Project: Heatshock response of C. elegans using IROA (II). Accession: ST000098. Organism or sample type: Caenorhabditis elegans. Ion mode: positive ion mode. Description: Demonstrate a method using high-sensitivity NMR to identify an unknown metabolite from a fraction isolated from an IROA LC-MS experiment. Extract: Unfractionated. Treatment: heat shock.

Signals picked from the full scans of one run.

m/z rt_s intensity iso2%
455.296 679 1.6e6 -
273.293 679 1.4e7 -
270.283 679 1.4e7 -
258.243 679 1.3e7 -
259.246 679 9.3e6 -
269.280 679 8.3e6 -
260.250 679 3.7e6 11
267.273 679 3.0e6 -
266.270 679 2.1e6 -
454.293 679 1.9e6 -
129.055 679 6.6e6 -
147.065 679 6.0e6 -
268.276 679 5.1e6 -
111.044 679 2.1e6 -
259.190 680 7.7e6 -
594.377 680 2.1e6 -
483.350 681 2.6e6 -
487.363 681 9.8e6 -
486.360 681 8.9e6 -
485.357 681 6.7e6 -
488.367 681 6.3e6 -
484.353 681 4.1e6 -
467.296 681 1.8e7 -
468.300 681 1.0e7 18
163.133 681 3.4e6 -
145.122 681 3.1e6 -
241.178 681 2.6e6 -
298.347 681 1.7e6 -
415.212 683 2.4e6 -
242.284 683 1.7e6 -
340.269 683 2.2e6 -
266.232 684 5.2e6 -
103.075 684 4.2e6 -
526.400 685 6.0e6 -
553.399 685 2.7e6 -
454.293 685 2.6e6 -
520.380 685 2.2e6 -
175.133 685 2.1e6 -
527.403 685 1.3e7 -
525.397 685 2.8e6 -
517.370 685 2.6e6 -
519.377 685 2.4e6 -
455.296 685 2.4e6 -
518.373 685 2.3e6 -
552.395 685 2.2e6 -
554.402 685 2.1e6 -
516.367 685 2.0e6 -
521.383 685 1.7e6 -
547.359 687 1.1e7 -
546.355 687 8.7e6 -
548.362 687 7.6e6 15
571.439 687 4.7e6 -
572.442 687 4.7e6 -
570.436 687 4.3e6 -
573.446 687 3.3e6 -
569.433 687 3.1e6 -
568.430 687 1.8e6 -
227.200 687 3.7e6 -
272.290 687 1.9e6 -
597.446 687 1.8e6 -
596.443 687 1.7e6 -
598.449 687 1.7e6 -
572.362 687 2.6e6 19
570.356 688 2.6e6 -
273.293 688 1.7e6 -
571.359 688 3.6e6 -
285.293 688 2.6e6 -
286.296 688 2.3e6 -
270.243 688 2.0e6 -
680.450 688 3.2e6 11
284.289 688 1.8e6 -
497.343 689 1.9e7 -
518.414 689 6.7e6 -
516.407 689 5.9e6 -
519.417 689 4.6e6 -
515.404 689 4.2e6 -
514.400 689 3.4e6 -
513.397 689 2.7e6 -
667.438 689 2.0e6 -
511.390 689 1.7e6 -
609.396 689 1.7e6 -
496.340 689 1.9e7 -
498.347 689 1.1e7 10
517.410 689 7.3e6 -
512.394 689 2.2e6 -
332.331 690 5.4e6 3
296.243 690 4.8e6 -
118.086 690 2.7e6 -
104.107 690 2.0e6 -
118.123 690 1.9e6 -
666.434 690 5.7e6 -
608.392 690 5.0e6 -
337.306 692 3.0e6 -
336.303 692 2.9e6 -
338.310 692 2.0e6 -
318.243 692 1.8e6 -
335.300 692 2.3e6 -
315.196 692 1.6e6 -
454.293 693 1.8e7 -
455.296 693 1.6e7 -
456.300 693 8.9e6 15
474.360 693 7.9e6 -
473.357 693 7.9e6 -
472.353 693 6.3e6 -
475.363 693 5.8e6 -
471.350 693 4.5e6 -
470.347 693 3.0e6 -
524.372 694 5.1e6 -
402.358 694 2.0e6 -
504.309 694 1.1e7 -
527.386 694 5.2e6 -
505.312 694 1.3e7 -
506.315 694 7.5e6 13
526.382 694 4.9e6 -
525.379 694 4.4e6 -
528.389 694 3.9e6 -
223.146 694 1.9e6 -
213.112 694 2.8e6 -
224.149 694 1.9e6 -
184.112 695 2.7e6 -
308.280 696 1.9e6 -
497.343 696 1.9e7 -
496.340 696 1.7e7 -
518.414 696 7.1e6 -
517.411 696 6.5e6 -
519.417 696 6.0e6 -
516.407 696 4.5e6 -
515.404 696 2.9e6 -
514.401 696 1.8e6 -
498.347 697 1.1e7 12
480.309 698 1.4e7 -
481.312 698 1.4e7 -
567.426 698 1.1e7 -
482.315 698 7.5e6 15
501.379 698 6.5e6 -
566.423 698 6.4e6 -
502.383 698 5.9e6 -
500.376 698 5.3e6 -
558.396 698 4.1e6 -
503.386 698 3.7e6 -
565.419 698 3.6e6 -
557.393 698 3.4e6 -
499.372 698 3.4e6 -
559.399 698 2.9e6 -
568.338 698 2.9e6 -
564.416 698 2.2e6 -
498.368 698 2.1e6 -
556.389 698 2.0e6 -
561.406 698 2.0e6 -
563.413 698 1.8e6 -
560.403 698 2.6e6 -
562.409 698 1.9e6 -
593.421 699 1.7e6 -
546.436 701 1.8e7 -
545.433 701 1.6e7 -
547.439 701 1.6e7 2
544.430 701 1.2e7 -
542.423 701 4.3e6 -
532.389 701 2.8e6 -
530.383 701 2.3e6 -
543.426 702 7.2e6 -
541.420 702 2.5e6 -
531.386 702 2.3e6 -
533.393 702 2.2e6 -
545.341 702 2.2e6 -
544.338 702 1.9e6 -
534.396 702 1.8e6 -
622.408 704 6.3e6 -
534.356 704 4.3e6 -
694.465 704 3.5e6 -
558.436 704 1.9e6 -
332.331 704 1.2e7 3
636.424 705 6.9e6 -
535.359 705 5.2e6 -
536.362 705 3.1e6 15
140.011 705 3.1e6 -
286.310 705 2.3e6 -
559.439 705 2.0e6 -
211.109 705 8.4e6 -
98.984 705 3.8e6 -
155.047 705 2.4e6 -
124.087 706 2.2e6 -
665.458 708 2.9e6 -
469.312 709 4.2e6 -
468.309 709 4.1e6 -
637.427 709 2.5e6 -
470.315 709 2.4e6 9
488.376 709 2.3e6 -
706.465 709 2.1e6 -
487.372 709 2.1e6 -
692.450 709 1.9e6 -
486.369 709 1.6e6 -
195.174 709 2.5e6 -
786.601 709 4.2e6 -
313.315 710 1.4e7 -
312.312 710 1.3e7 -
314.319 710 1.1e7 -
311.309 710 8.7e6 -
310.305 710 4.9e6 -
284.331 710 4.6e6 -
296.259 710 4.3e6 -
297.262 710 3.6e6 -
298.265 710 2.6e6 -
309.302 710 2.5e6 -
299.309 711 3.3e6 -
300.312 711 3.2e6 -
496.362 711 3.1e6 -
981.684 711 2.8e6 57
961.617 711 2.5e6 51
980.680 711 2.3e6 -
960.613 711 2.2e6 -
285.262 711 2.0e6 -
301.315 711 1.9e6 -
494.356 711 1.6e6 -
297.302 711 1.6e6 -
499.372 711 1.9e7 -
498.369 711 1.1e7 -
497.366 711 5.9e6 -
487.332 711 5.0e6 -
485.325 711 5.0e6 -
486.329 711 3.9e6 -
488.336 711 3.8e6 -
489.339 711 3.7e6 -
490.342 711 2.6e6 -
284.258 711 2.6e6 -
298.305 711 2.5e6 -
491.346 711 2.4e6 -
495.359 711 2.1e6 -
492.349 711 2.0e6 -
493.352 711 1.8e6 -
511.359 713 4.3e6 25
532.429 713 1.9e6 -
531.426 713 1.7e6 -
510.356 713 3.9e6 -
533.433 713 1.9e6 -
535.399 715 8.0e6 -
540.416 715 7.6e6 -
529.379 715 7.9e6 -
204.138 715 2.7e6 -
532.389 715 1.6e7 -
531.386 715 1.4e7 -
541.419 715 1.4e7 -
533.392 715 1.2e7 -
534.396 715 1.1e7 -
536.402 715 7.8e6 -
539.412 715 6.0e6 -
538.409 715 5.7e6 -
528.376 715 4.4e6 -
530.382 716 1.2e7 -
537.406 716 5.9e6 -
545.341 717 5.7e6 -
544.337 717 5.1e6 -
546.344 717 3.7e6 -
568.418 717 2.8e6 -
569.421 717 2.5e6 -
567.414 717 2.4e6 -
566.411 717 1.7e6 -
235.169 719 7.1e6 -
637.427 719 2.6e6 -
718.465 720 1.6e6 -
292.285 721 2.9e6 -
296.299 721 1.6e7 -
288.272 721 8.1e6 -
295.296 721 6.7e6 -
289.275 721 5.3e6 -
290.279 721 4.3e6 -
291.282 721 3.7e6 -
294.292 721 3.6e6 -
293.289 721 2.7e6 -
212.118 722 4.4e6 -
287.309 722 4.1e6 -
272.258 722 3.9e6 -
288.312 722 2.4e6 -
706.465 722 2.1e6 -
273.262 722 2.9e6 -
692.450 723 2.0e6 -
488.375 723 1.9e7 -
487.372 723 1.8e7 -
486.369 723 1.5e7 -
484.362 723 7.3e6 -
483.359 723 4.5e6 -
482.356 723 3.2e6 -
481.352 723 2.2e6 -
480.349 723 1.8e6 -
470.315 724 1.9e7 10
489.379 724 1.4e7 2
485.366 724 1.1e7 -
452.322 724 1.0e7 4
396.332 724 1.6e6 -
355.224 725 3.6e6 -
308.279 725 2.8e6 -
291.253 725 2.5e6 -
549.375 726 4.1e6 -
548.371 726 3.2e6 -
550.378 726 3.0e6 -
574.458 726 2.7e6 -
573.455 726 2.6e6 -
352.306 726 2.3e6 -
572.452 726 2.2e6 -
575.462 726 1.9e6 -
571.449 726 1.6e6 -
241.216 726 3.3e6 -
530.423 728 1.9e7 -
534.436 728 1.9e7 2
529.419 728 1.3e7 -
528.416 728 8.6e6 -
326.378 728 8.3e6 3
527.413 728 5.7e6 -
526.409 728 4.0e6 -
525.406 728 2.8e6 -
524.402 728 2.0e6 -
466.330 730 3.3e6 -
467.333 730 3.2e6 -
468.335 730 1.7e6 17
272.258 730 7.3e6 -
273.262 730 5.2e6 -
286.305 730 2.9e6 -
287.309 730 2.8e6 -
288.312 730 2.4e6 -
274.265 730 2.0e6 -
285.302 730 1.7e6 -
369.384 731 2.1e6 -
489.379 731 4.8e6 -
513.302 731 2.3e6 19
512.299 731 2.1e6 -
488.376 732 4.6e6 -
487.372 732 3.9e6 -
490.382 732 3.1e6 -
468.309 732 1.3e7 -
469.312 732 1.2e7 -
470.315 732 6.1e6 -
486.369 732 2.7e6 -
464.314 733 2.6e6 -
465.317 733 2.7e6 15
507.328 734 5.4e6 -
506.324 734 4.3e6 -
529.401 734 3.5e6 -
528.398 734 3.4e6 -
527.395 734 2.8e6 -
530.405 734 2.7e6 -
526.392 734 1.7e6 -
508.331 734 3.3e6 12
163.075 735 3.7e6 -
343.154 735 2.0e6 -
530.423 736 1.7e6 -
511.359 737 1.3e7 -
510.356 737 1.2e7 -
512.362 737 7.2e6 12
421.233 737 4.5e6 -
533.433 737 4.0e6 -
532.430 737 3.6e6 -
534.436 737 3.3e6 -
531.426 737 2.6e6 -
559.408 737 2.0e6 -
595.437 737 1.8e6 -
561.415 737 1.7e6 -
567.435 738 1.9e6 -
571.448 738 1.8e7 -
570.445 738 1.1e7 -
569.442 738 6.5e6 -
365.338 738 5.6e6 -
367.345 738 5.0e6 -
364.334 738 3.9e6 -
568.438 738 3.7e6 -
560.412 738 2.5e6 -
570.354 738 2.2e6 -
347.278 739 1.0e7 -
346.274 739 9.9e6 -
366.341 739 5.9e6 -
348.281 739 5.8e6 12
368.348 739 2.8e6 -
571.357 739 2.6e6 -
363.331 739 2.3e6 -
561.455 739 1.8e6 -
537.375 739 4.3e6 -
536.372 739 3.9e6 -
560.451 739 1.8e6 -
538.378 739 3.0e6 13
195.123 742 1.7e6 -
270.316 743 3.9e6 -
808.569 743 2.1e6 -
524.372 745 9.5e6 -
313.143 746 4.4e6 -
149.023 746 2.0e6 -
177.164 746 1.8e6 -
664.455 746 1.1e7 10
704.450 746 6.5e6 -
650.439 747 1.6e7 9
562.459 747 3.7e6 -
156.120 747 2.6e6 -
732.481 747 3.0e6 -
430.390 747 2.5e6 -
690.470 747 1.8e6 -
495.328 749 3.3e6 -
494.324 749 3.2e6 -
496.331 749 1.8e6 15
145.122 749 1.8e6 -
361.295 749 2.8e6 -
746.496 750 3.1e6 -
830.554 750 2.9e6 -
